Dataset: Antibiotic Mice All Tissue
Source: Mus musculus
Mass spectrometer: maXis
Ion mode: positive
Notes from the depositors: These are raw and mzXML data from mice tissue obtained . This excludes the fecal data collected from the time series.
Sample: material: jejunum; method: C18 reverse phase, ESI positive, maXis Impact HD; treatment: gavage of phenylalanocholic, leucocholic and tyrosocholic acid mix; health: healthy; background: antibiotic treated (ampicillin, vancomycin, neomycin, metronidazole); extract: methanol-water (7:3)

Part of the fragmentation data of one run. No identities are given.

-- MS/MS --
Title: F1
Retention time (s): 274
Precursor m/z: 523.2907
m/z	rel_int
263.1383	1.00
120.0794	0.33
233.1613	0.17
264.1414	0.10
208.0648	0.08
263.1019	0.08
182.0927	0.08
110.0720	0.07
339.2568	0.07
213.1288	0.06
215.1361	0.06
217.1307	0.06
319.2382	0.06
159.0950	0.06
187.1116	0.06
175.1151	0.06
318.1649	0.05
136.0706	0.05
229.1533	0.05
293.1867	0.05
523.2905	0.05
185.1244	0.05
177.1287	0.05
129.1102	0.05
209.1310	0.04
347.1579	0.04
141.1035	0.04
247.0895	0.04

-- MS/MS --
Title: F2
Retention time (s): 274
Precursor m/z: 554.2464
m/z	rel_int
554.2427	1.00
184.0741	0.15
536.2321	0.15
211.1426	0.09
120.0824	0.08
110.0742	0.08
169.1369	0.07
86.0988	0.07
185.1659	0.06
227.1794	0.06
217.0845	0.06
229.1521	0.05
202.0905	0.05
167.0750	0.05
171.1505	0.05
223.1570	0.05
248.0932	0.05
183.1141	0.05
230.1306	0.05
358.1871	0.05
462.2578	0.05
197.1273	0.04
213.1565	0.04
104.1017	0.04
152.1073	0.04
183.1493	0.04
300.2385	0.04
139.0492	0.04

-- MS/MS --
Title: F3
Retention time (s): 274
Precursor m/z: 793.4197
m/z	rel_int
462.2677	1.00
480.2717	0.65
498.2931	0.51
463.2726	0.34
538.2771	0.33
516.3029	0.20
337.2560	0.17
481.2919	0.16
229.1538	0.09
499.2937	0.09
790.4732	0.09
279.1712	0.08
85.0303	0.08
258.1439	0.07
533.3348	0.07
539.2999	0.07
464.2635	0.07
212.1050	0.07
580.3693	0.06
245.1280	0.06
458.2277	0.06
267.1337	0.06
523.3263	0.05
354.8224	0.05
376.1776	0.05
482.2733	0.05
339.2537	0.05
528.3779	0.05

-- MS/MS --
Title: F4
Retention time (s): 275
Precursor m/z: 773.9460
m/z	rel_int
462.2675	1.00
480.2781	0.83
498.2882	0.68
516.2992	0.35
463.2715	0.29
499.2903	0.25
481.2803	0.20
517.3022	0.10
337.2498	0.10
464.2686	0.09
500.2935	0.06
482.2765	0.04
518.3055	0.03
338.2565	0.03
229.1552	0.02
498.1911	0.02

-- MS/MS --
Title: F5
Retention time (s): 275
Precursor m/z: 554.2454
m/z	rel_int
554.2493	1.00
536.2360	0.24
229.1535	0.18
120.0787	0.12
215.1395	0.10
169.1338	0.09
211.1398	0.07
462.2650	0.07
463.2707	0.07
197.1203	0.07
518.2289	0.07
185.1008	0.06
106.0490	0.06
354.1794	0.06
185.1273	0.06
197.1648	0.06
177.0520	0.05
380.2032	0.05
311.1416	0.05
196.1396	0.05
110.0703	0.05
208.0567	0.05
214.1505	0.05
112.0893	0.05
243.1590	0.05
276.1326	0.05
213.1128	0.05
343.1600	0.04

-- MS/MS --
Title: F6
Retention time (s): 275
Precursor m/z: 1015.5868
m/z	rel_int
462.2660	1.00
480.2748	0.47
498.2877	0.43
516.3018	0.26
463.2704	0.19
481.2745	0.17
499.2914	0.15
464.2784	0.12
538.2796	0.08
337.2533	0.08
517.3057	0.07
1013.6011	0.06
500.2850	0.06
244.1245	0.04
190.0496	0.04
213.1270	0.04
217.1217	0.04
263.1494	0.04
465.2773	0.03
501.3289	0.03
761.3221	0.03
784.4518	0.03
463.2097	0.03
501.2879	0.03
520.2614	0.03
502.2682	0.03
171.1091	0.03
606.3145	0.03

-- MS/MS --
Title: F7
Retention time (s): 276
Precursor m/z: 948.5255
m/z	rel_int
462.2653	1.00
498.2895	0.58
480.2785	0.47
481.2800	0.30
499.2896	0.25
516.3022	0.21
432.2447	0.16
463.2574	0.16
463.2155	0.12
464.2783	0.11
498.2479	0.11
538.2838	0.11
432.2006	0.10
416.2408	0.10
434.2644	0.09
481.2290	0.09
187.1090	0.08
945.5462	0.08
208.0690	0.08
744.4092	0.08
545.1845	0.08
777.9186	0.08
295.2312	0.08
316.0833	0.07
690.3735	0.07
689.7405	0.07
690.3279	0.07
749.9729	0.07

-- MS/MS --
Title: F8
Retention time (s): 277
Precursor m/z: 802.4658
m/z	rel_int
462.2665	1.00
489.2724	0.48
480.2725	0.20
464.2732	0.20
227.1726	0.19
463.2648	0.19
337.2535	0.16
229.1581	0.12
227.1375	0.11
498.2859	0.11
490.2815	0.10
244.1350	0.10
203.1057	0.10
502.2578	0.10
314.2112	0.09
175.1201	0.09
338.2614	0.09
408.1374	0.09
215.1329	0.09
574.2866	0.09
211.1445	0.08
177.0490	0.08
285.0821	0.08
319.2379	0.08
261.0949	0.08
433.2316	0.08
602.3571	0.08
223.0874	0.08

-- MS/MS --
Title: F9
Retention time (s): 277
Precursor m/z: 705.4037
m/z	rel_int
187.1062	1.00
462.2688	0.31
274.1355	0.24
463.2592	0.15
263.1388	0.15
340.2573	0.14
337.2473	0.12
666.4350	0.10
188.1127	0.10
214.1154	0.09
558.2925	0.09
279.1364	0.08
553.3326	0.08
594.3344	0.07
242.1414	0.07
199.1877	0.07
203.1044	0.06
227.1764	0.06
159.0789	0.06
319.2368	0.06
498.2995	0.06
351.1917	0.06
169.0947	0.06
387.2165	0.05
341.2531	0.05
703.4039	0.05
229.1630	0.05
481.2564	0.05

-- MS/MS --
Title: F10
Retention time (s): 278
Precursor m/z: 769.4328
m/z	rel_int
187.1061	1.00
462.2621	0.82
337.2482	0.40
480.2725	0.39
498.2870	0.31
539.3652	0.26
744.3839	0.25
274.1369	0.23
463.2692	0.20
481.2771	0.16
464.2698	0.16
426.2644	0.15
745.3802	0.14
244.1267	0.14
558.2867	0.14
229.1440	0.11
673.2841	0.11
499.3017	0.11
471.2544	0.10
211.1382	0.10
526.3151	0.10
207.0692	0.09
651.3458	0.09
622.0214	0.09
275.1397	0.09
391.1780	0.08
511.3448	0.08
146.1131	0.08

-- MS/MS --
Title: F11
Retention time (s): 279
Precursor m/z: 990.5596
m/z	rel_int
403.1959	1.00
588.3752	0.36
566.2623	0.27
425.3112	0.26
990.5633	0.16
326.2448	0.16
404.1971	0.16
475.2936	0.15
489.3104	0.14
462.2625	0.14
589.3715	0.12
284.1365	0.11
560.3813	0.11
567.2610	0.10
227.1722	0.08
498.2803	0.08
426.3077	0.07
385.1822	0.07
476.2913	0.07
337.2480	0.06
665.3290	0.06
746.4100	0.05
463.2650	0.05
666.3500	0.05
480.2824	0.05
362.2072	0.05
405.1951	0.05
203.1018	0.04

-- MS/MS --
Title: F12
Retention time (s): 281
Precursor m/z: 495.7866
m/z	rel_int
462.2677	1.00
126.0219	0.79
337.2512	0.65
480.2783	0.63
355.2587	0.40
229.1554	0.29
86.0981	0.26
213.1585	0.25
159.0909	0.23
136.0744	0.22
199.1814	0.21
120.0836	0.19
463.2679	0.19
319.2379	0.18
227.1640	0.18
110.0721	0.17
187.1074	0.15
211.1447	0.15
326.2401	0.14
185.1312	0.14
208.0631	0.13
295.2409	0.13
175.1175	0.13
143.1211	0.12
403.1951	0.11
199.1062	0.11
173.1332	0.11
352.1623	0.10

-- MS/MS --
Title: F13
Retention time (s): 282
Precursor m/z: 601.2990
m/z	rel_int
263.1375	1.00
264.1400	0.14
376.2157	0.10
227.1753	0.10
183.1492	0.09
200.1360	0.08
601.2972	0.07
227.1370	0.06
229.1519	0.06
462.2623	0.05
374.2389	0.05
409.2427	0.05
583.2923	0.05
228.1353	0.04
217.1358	0.04
211.1411	0.04
213.1584	0.04
341.2149	0.04
244.1342	0.03
132.1034	0.03
147.0446	0.03
340.2615	0.03
458.2806	0.03
185.1303	0.03
312.1929	0.03
199.1793	0.03
229.1199	0.02
244.1601	0.02

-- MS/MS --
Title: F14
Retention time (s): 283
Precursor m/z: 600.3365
m/z	rel_int
263.1370	1.00
199.1789	0.28
227.1715	0.23
264.1424	0.12
183.1485	0.09
229.1520	0.09
200.1382	0.09
86.0973	0.08
376.2214	0.06
120.0804	0.06
215.1397	0.05
217.1310	0.05
110.0710	0.05
211.1417	0.05
201.1237	0.05
201.1387	0.04
197.1286	0.04
228.1747	0.03
243.1647	0.03
159.0866	0.03
261.1586	0.03
225.1244	0.03
369.1762	0.03
186.1218	0.03
243.1353	0.03
116.0723	0.03
136.0758	0.03
208.0632	0.03

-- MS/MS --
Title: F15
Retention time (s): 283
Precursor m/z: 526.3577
m/z	rel_int
243.1657	1.00
143.1167	0.39
110.0713	0.22
171.1144	0.22
120.0819	0.19
159.0924	0.17
244.1700	0.17
183.1487	0.11
199.1799	0.10
195.1080	0.10
211.1429	0.09
284.1619	0.07
86.0938	0.07
219.1474	0.07
462.2601	0.06
155.0925	0.06
201.1184	0.06
203.0893	0.06
136.0749	0.06
356.2449	0.05
184.0714	0.05
277.1362	0.05
383.2406	0.05
209.1308	0.05
146.1215	0.05
170.0618	0.05
178.1261	0.05
221.0868	0.05

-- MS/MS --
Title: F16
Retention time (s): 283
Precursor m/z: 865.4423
m/z	rel_int
436.2144	1.00
535.2847	0.95
536.2846	0.31
454.2248	0.25
462.2674	0.22
553.2975	0.21
280.1640	0.19
445.2429	0.18
295.1394	0.16
394.2169	0.16
181.0948	0.15
437.2079	0.14
610.3254	0.13
229.1572	0.12
700.3563	0.12
245.1095	0.12
537.2911	0.12
263.1296	0.11
611.3266	0.11
215.1379	0.10
611.2873	0.10
455.2335	0.10
217.1323	0.10
464.2824	0.10
463.2579	0.09
412.2186	0.09
256.1165	0.09
548.2737	0.09

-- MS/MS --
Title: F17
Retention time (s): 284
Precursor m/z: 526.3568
m/z	rel_int
243.1676	1.00
171.1160	0.28
143.1157	0.19
244.1750	0.18
120.0789	0.13
159.0886	0.10
146.1140	0.10
229.1556	0.10
213.0849	0.09
199.1431	0.09
217.1356	0.08
256.1461	0.08
244.1221	0.08
86.0978	0.07
146.0625	0.07
173.1316	0.07
285.1840	0.07
444.2491	0.07
224.1441	0.06
233.1598	0.06
138.0568	0.06
170.0520	0.06
169.1289	0.06
197.1276	0.06
84.0438	0.06
205.0955	0.06
227.0965	0.06
189.1547	0.06

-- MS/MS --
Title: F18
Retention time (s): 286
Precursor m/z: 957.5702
m/z	rel_int
603.3471	1.00
957.5724	0.76
604.3574	0.41
698.4175	0.25
699.4312	0.20
698.3769	0.17
462.2653	0.16
582.3223	0.15
242.1507	0.15
940.5780	0.14
472.2458	0.13
229.1457	0.13
682.3948	0.12
826.4719	0.12
207.0631	0.11
227.1770	0.11
263.1393	0.11
355.2346	0.11
215.1475	0.11
299.1772	0.11
120.0801	0.10
472.2750	0.10
335.1420	0.10
177.0585	0.10
337.2463	0.10
187.1025	0.10
716.4613	0.10
217.1311	0.09

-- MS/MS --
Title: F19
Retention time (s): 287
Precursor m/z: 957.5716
m/z	rel_int
603.3443	1.00
604.3542	0.38
957.5698	0.34
242.1497	0.20
698.4152	0.18
480.2800	0.17
520.3066	0.16
681.4023	0.15
472.2431	0.13
554.3136	0.12
245.1289	0.12
502.3156	0.12
605.3465	0.11
462.2668	0.11
355.2355	0.10
260.1604	0.10
698.3762	0.10
473.2578	0.10
699.4189	0.09
452.2782	0.08
269.1835	0.08
126.0211	0.08
504.3131	0.08
716.4380	0.08
337.2199	0.07
463.2777	0.07
522.3098	0.07
344.1968	0.07

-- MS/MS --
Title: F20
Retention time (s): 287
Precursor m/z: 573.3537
m/z	rel_int
502.2931	1.00
520.3091	0.92
377.2808	0.83
395.2896	0.53
367.2966	0.49
521.3114	0.48
503.3047	0.43
349.2884	0.41
378.2843	0.36
269.1874	0.34
161.1311	0.31
126.0219	0.28
504.3149	0.27
209.1304	0.25
253.1913	0.25
267.2068	0.21
121.1019	0.21
159.1163	0.20
505.3155	0.19
147.1159	0.18
199.1488	0.18
492.3131	0.17
359.2650	0.16
211.1505	0.15
396.2989	0.15
185.1266	0.14
175.1470	0.14
199.1801	0.14

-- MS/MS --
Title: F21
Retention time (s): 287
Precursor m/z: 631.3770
m/z	rel_int
277.1515	1.00
214.1530	0.59
242.1493	0.47
355.2364	0.29
278.1578	0.27
224.1390	0.25
197.1297	0.16
338.1987	0.13
180.1004	0.11
196.1419	0.11
177.0537	0.10
337.2216	0.09
159.0910	0.09
225.1245	0.09
86.0974	0.09
242.1209	0.08
245.1222	0.08
211.1430	0.07
243.1529	0.07
390.2411	0.07
226.1196	0.07
183.1491	0.07
120.0820	0.06
264.1181	0.06
215.1489	0.06
369.2202	0.06
171.1098	0.06
143.1228	0.06

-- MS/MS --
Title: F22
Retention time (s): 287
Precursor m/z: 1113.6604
m/z	rel_int
520.3076	1.00
556.3295	0.32
521.3112	0.31
522.3225	0.18
557.3338	0.10
502.2986	0.10
538.3154	0.07
558.3438	0.05
503.2988	0.05
504.3069	0.05
578.3068	0.05
523.3237	0.04
523.2893	0.04
539.3307	0.02
524.3116	0.02
579.3104	0.02
395.2852	0.02
520.2099	0.02

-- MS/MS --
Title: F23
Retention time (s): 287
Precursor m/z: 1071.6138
m/z	rel_int
520.3071	1.00
556.3284	0.40
521.3123	0.31
522.3271	0.24
502.3018	0.22
498.2862	0.15
538.3167	0.13
557.3383	0.12
462.2592	0.11
480.2691	0.10
578.3171	0.07
503.3114	0.06
558.3262	0.06
1071.6018	0.05
523.3132	0.05
463.2567	0.05
516.2917	0.04
504.3197	0.04
494.2871	0.04
499.3073	0.04
480.2307	0.03
244.1238	0.03
187.1035	0.03
337.2365	0.03
640.3448	0.03
481.2862	0.03
203.1084	0.03
297.1387	0.03

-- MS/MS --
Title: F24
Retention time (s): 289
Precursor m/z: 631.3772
m/z	rel_int
277.1535	1.00
242.1477	0.43
355.2340	0.26
214.1549	0.24
278.1544	0.21
180.0989	0.11
197.1288	0.11
196.1446	0.11
224.1379	0.09
594.2692	0.09
120.0812	0.09
338.2080	0.08
337.2224	0.07
213.1602	0.07
198.1233	0.06
159.0888	0.06
110.0701	0.06
390.2397	0.06
102.0565	0.05
186.0924	0.05
171.1082	0.05
183.1473	0.05
272.1759	0.05
264.1158	0.05
215.1365	0.05
243.1450	0.05
177.0537	0.05
231.1103	0.05

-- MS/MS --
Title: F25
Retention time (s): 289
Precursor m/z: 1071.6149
m/z	rel_int
520.3093	1.00
556.3250	0.38
521.3105	0.35
522.3212	0.21
502.2962	0.19
498.2848	0.13
462.2618	0.12
557.3273	0.10
538.3210	0.08
516.3011	0.07
539.3179	0.06
579.3119	0.06
480.2713	0.05
316.1790	0.05
503.2984	0.05
520.2092	0.04
578.2973	0.04
377.2754	0.04
558.3378	0.04
499.2957	0.04
337.2461	0.04
523.3188	0.04
190.0455	0.03
1050.5060	0.03
1055.4423	0.03
557.1711	0.02
117.1013	0.02
126.0153	0.02

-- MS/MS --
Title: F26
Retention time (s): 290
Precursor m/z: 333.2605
m/z	rel_int
315.0481	1.00
107.0854	0.33
331.0807	0.28
316.0532	0.22
258.0537	0.20
288.0550	0.17
93.0697	0.17
286.0441	0.15
243.2093	0.15
302.0367	0.15
109.1015	0.15
95.0870	0.13
273.0355	0.12
161.1265	0.11
109.0649	0.11
135.1183	0.10
270.0219	0.09
110.0691	0.09
173.1067	0.09
271.0541	0.09
301.0372	0.09
91.0550	0.09
258.1898	0.09
138.0615	0.08
149.1353	0.08
159.1171	0.08
270.0470	0.08
261.2187	0.07

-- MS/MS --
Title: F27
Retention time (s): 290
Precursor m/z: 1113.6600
m/z	rel_int
520.3055	1.00
522.3200	0.68
521.3088	0.29
523.3216	0.22
556.3233	0.21
502.2911	0.16
558.3456	0.15
504.3123	0.15
538.3149	0.13
557.3264	0.11
540.3406	0.07
503.2969	0.07
524.3310	0.06
580.3168	0.06
578.3057	0.05
208.0621	0.04
505.3075	0.04
944.4944	0.03
279.2279	0.03
211.0765	0.03
295.1841	0.03
377.2803	0.03
534.3020	0.02
177.0483	0.02
780.4147	0.02
1055.5221	0.02
917.9807	0.02
173.0698	0.02

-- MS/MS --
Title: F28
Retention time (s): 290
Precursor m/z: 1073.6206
m/z	rel_int
522.3201	1.00
520.3028	0.67
523.3242	0.53
480.2716	0.34
498.2811	0.33
556.3286	0.26
521.3080	0.26
502.2893	0.23
462.2656	0.21
559.3431	0.14
504.3089	0.13
499.2974	0.13
558.3388	0.12
524.3210	0.10
481.2763	0.10
503.2975	0.08
557.3399	0.08
538.3116	0.07
293.2119	0.07
580.3289	0.07
787.4333	0.06
116.0729	0.06
1046.0913	0.06
516.2989	0.06
542.3250	0.06
505.2762	0.05
520.2489	0.05
540.3199	0.05

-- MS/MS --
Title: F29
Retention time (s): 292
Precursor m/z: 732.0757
m/z	rel_int
244.1286	1.00
315.1638	0.14
245.1264	0.12
147.0816	0.10
229.1511	0.06
227.1061	0.05
201.1226	0.05
376.2227	0.04
130.0503	0.04
355.2249	0.04
422.1695	0.04
371.2760	0.04
129.1033	0.04
214.1523	0.04
327.2084	0.04
215.1124	0.03
187.1438	0.03
316.1655	0.03
318.0971	0.03
359.1799	0.03
189.1295	0.03
136.0743	0.03
300.1551	0.03
504.3182	0.03
481.2691	0.03
513.8118	0.03
229.1245	0.03
263.1376	0.03

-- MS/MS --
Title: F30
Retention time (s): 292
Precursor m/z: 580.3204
m/z	rel_int
148.0028	1.00
544.3087	0.23
526.2939	0.18
156.0749	0.14
110.0715	0.14
542.2852	0.13
136.0734	0.12
543.2925	0.12
279.1707	0.11
416.2997	0.10
411.3189	0.10
120.0825	0.10
561.3229	0.09
215.1339	0.09
562.3234	0.09
155.0785	0.09
561.2853	0.08
181.0900	0.08
227.1074	0.08
120.0681	0.07
129.1004	0.07
244.1603	0.07
229.1250	0.07
159.1190	0.07
199.1127	0.07
209.1366	0.07
141.1001	0.07
197.1244	0.07
